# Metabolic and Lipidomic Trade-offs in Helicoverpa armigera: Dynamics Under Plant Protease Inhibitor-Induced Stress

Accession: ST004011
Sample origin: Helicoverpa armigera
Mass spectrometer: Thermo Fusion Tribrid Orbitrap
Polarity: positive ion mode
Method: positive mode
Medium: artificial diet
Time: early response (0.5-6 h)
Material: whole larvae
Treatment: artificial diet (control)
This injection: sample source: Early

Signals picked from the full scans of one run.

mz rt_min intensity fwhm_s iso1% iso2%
488.869 8.44 8.6e4 100 - -
997.690 8.44 8.5e4 16 - -
624.843 8.44 6.5e4 97 - -
352.895 8.44 6.5e4 52 - -
556.856 8.44 6.1e4 40 - -
705.537 8.47 9.2e5 15 50 -
637.438 8.47 6.0e5 7 37 -
727.519 8.47 5.4e5 7 44 -
613.440 8.47 4.8e5 11 39 -
460.412 8.47 2.7e5 15 31 -
818.526 8.47 2.5e5 9 46 -
804.547 8.47 2.4e5 9 40 -
595.490 8.47 2.2e5 9 32 -
992.734 8.47 2.0e5 18 69 33
701.504 8.47 1.9e5 7 49 -
557.453 8.47 1.9e5 24 40 -
749.500 8.47 1.7e5 7 56 -
638.495 8.47 1.7e5 13 37 -
619.427 8.47 1.5e5 11 - -
737.513 8.47 1.4e5 7 - -
606.468 8.47 1.2e5 13 - -
631.430 8.47 1.2e5 9 - -
663.477 8.47 1.2e5 15 41 -
788.539 8.47 1.2e5 9 - -
637.511 8.47 1.1e5 9 - -
836.536 8.47 1.1e5 9 64 -
611.424 8.47 1.1e5 9 29 -
420.882 8.47 1.0e5 89 - -
739.469 8.47 1.0e5 7 - -
683.519 8.47 1.0e5 9 42 -
658.522 8.47 9.9e4 11 35 -
638.531 8.47 9.3e4 11 - -
643.450 8.47 8.5e4 13 36 -
425.375 8.47 6.9e4 18 - -
574.428 8.47 6.9e4 7 - -
787.409 8.47 6.7e4 9 - -
462.392 8.47 6.6e4 11 - -
834.606 8.47 6.6e4 26 - -
1197.662 8.47 6.5e4 6 - -
652.510 8.47 5.8e4 26 - -
333.165 8.47 5.7e4 18 - -
987.691 8.47 4.9e4 46 - -
429.086 8.47 4.9e4 80 - -
636.516 8.47 4.8e4 52 - -
605.474 8.47 4.8e4 15 - -
619.450 8.47 4.4e4 13 - -
587.425 8.47 4.4e4 9 - -
713.471 8.47 4.0e4 22 - -
306.850 8.47 3.9e4 48 - -
575.464 8.50 9.1e5 11 39 -
822.558 8.50 9.1e5 7 47 13
790.555 8.50 7.6e5 13 48 -
591.456 8.50 7.1e5 11 37 -
763.529 8.50 4.8e5 7 46 -
608.485 8.50 4.7e5 28 44 -
820.602 8.50 4.7e5 15 52 19
597.445 8.50 4.4e5 11 39 -
745.518 8.50 4.4e5 7 41 12
703.520 8.50 4.3e5 9 48 -
820.542 8.50 4.2e5 26 47 -
932.619 8.50 3.1e5 9 70 -
812.537 8.50 3.1e5 7 58 -
639.454 8.50 2.9e5 7 - -
842.584 8.50 2.8e5 7 45 -
740.563 8.50 2.8e5 9 53 -
819.590 8.50 2.5e5 17 - -
840.568 8.50 2.4e5 9 41 -
794.587 8.50 2.3e5 9 47 -
484.453 8.50 2.3e5 13 - -
759.577 8.50 2.0e5 11 77 -
785.511 8.50 2.0e5 7 - -
593.474 8.50 1.8e5 18 37 -
725.502 8.50 1.5e5 7 - -
589.440 8.50 1.5e5 20 44 -
794.527 8.50 1.4e5 18 51 -
631.490 8.50 1.4e5 13 66 -
682.521 8.50 1.3e5 11 - -
678.563 8.50 1.3e5 13 57 -
719.503 8.50 1.3e5 7 - -
312.324 8.50 1.2e5 20 - -
684.537 8.50 1.2e5 15 37 -
937.575 8.50 1.1e5 7 69 -
573.448 8.50 1.1e5 13 - -
741.486 8.50 1.1e5 7 - -
1098.827 8.50 1.1e5 7 79 -
700.487 8.50 1.1e5 11 - -
694.558 8.50 1.0e5 17 - -
633.467 8.50 9.4e4 13 - -
780.511 8.50 8.9e4 7 - -
776.540 8.50 8.3e4 22 - -
628.511 8.50 8.2e4 20 - -
660.422 8.50 7.9e4 11 - -
635.423 8.50 7.1e4 11 - -
571.431 8.50 6.0e4 15 - -
806.586 8.50 5.5e4 11 - -
577.441 8.50 5.4e4 17 - -
788.611 8.50 5.0e4 15 - -
834.057 8.50 4.7e4 28 - -
603.457 8.50 4.6e4 9 - -
467.276 8.50 4.5e4 9 - -
